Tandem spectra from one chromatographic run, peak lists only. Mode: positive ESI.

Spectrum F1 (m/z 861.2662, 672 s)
mz,intensity
90.977,2
158.964,3
216.923,2
226.952,11
265.963,3
362.933,2
841.914,2
845.080,2
859.346,3
861.265,100

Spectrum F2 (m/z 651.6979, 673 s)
mz,intensity
158.965,6
175.959,2
226.952,21
243.940,5
337.105,100
338.107,18
339.107,4
362.924,2
648.450,2
651.698,70

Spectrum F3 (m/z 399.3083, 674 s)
mz,intensity
86.000,3
90.977,4
129.988,24
158.962,6
399.309,100

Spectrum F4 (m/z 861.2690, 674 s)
mz,intensity
158.964,4
226.951,14
243.941,2
265.961,2
352.896,2
430.917,2
822.237,2
844.823,2
859.587,3
861.265,100

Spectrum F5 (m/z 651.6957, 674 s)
mz,intensity
158.965,6
175.957,2
226.951,18
243.942,7
265.963,2
337.105,100
338.108,27
339.105,3
649.463,1
651.697,65

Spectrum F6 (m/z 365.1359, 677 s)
mz,intensity
90.977,100
105.033,3
158.964,59
226.951,20
243.101,4
365.137,54

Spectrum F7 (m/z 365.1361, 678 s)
mz,intensity
90.977,100
158.964,94
161.021,4
226.951,35
227.955,4
243.100,4
365.135,78

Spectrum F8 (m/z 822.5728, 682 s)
mz,intensity
158.964,5
226.951,13
243.940,2
265.959,2
362.925,2
794.730,2
812.150,2
820.752,3
820.947,4
822.574,100

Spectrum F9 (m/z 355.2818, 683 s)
mz,intensity
80.948,5
90.976,19
158.963,6
355.284,100

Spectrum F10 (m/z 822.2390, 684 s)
mz,intensity
158.963,4
226.951,14
265.960,6
294.948,2
362.923,2
786.329,2
812.143,3
812.346,3
812.541,2
822.237,100

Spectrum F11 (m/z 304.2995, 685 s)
mz,intensity
80.050,17
304.300,100

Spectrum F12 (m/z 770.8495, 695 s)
mz,intensity
90.976,5
158.964,18
226.951,100
265.964,4
294.937,9
362.926,26
430.915,13
756.504,3
756.707,3
756.915,4

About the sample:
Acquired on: impact
This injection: method: C18 RP-UHPLC, positive mode, Bruker Maxis Impact; run type: blank
Data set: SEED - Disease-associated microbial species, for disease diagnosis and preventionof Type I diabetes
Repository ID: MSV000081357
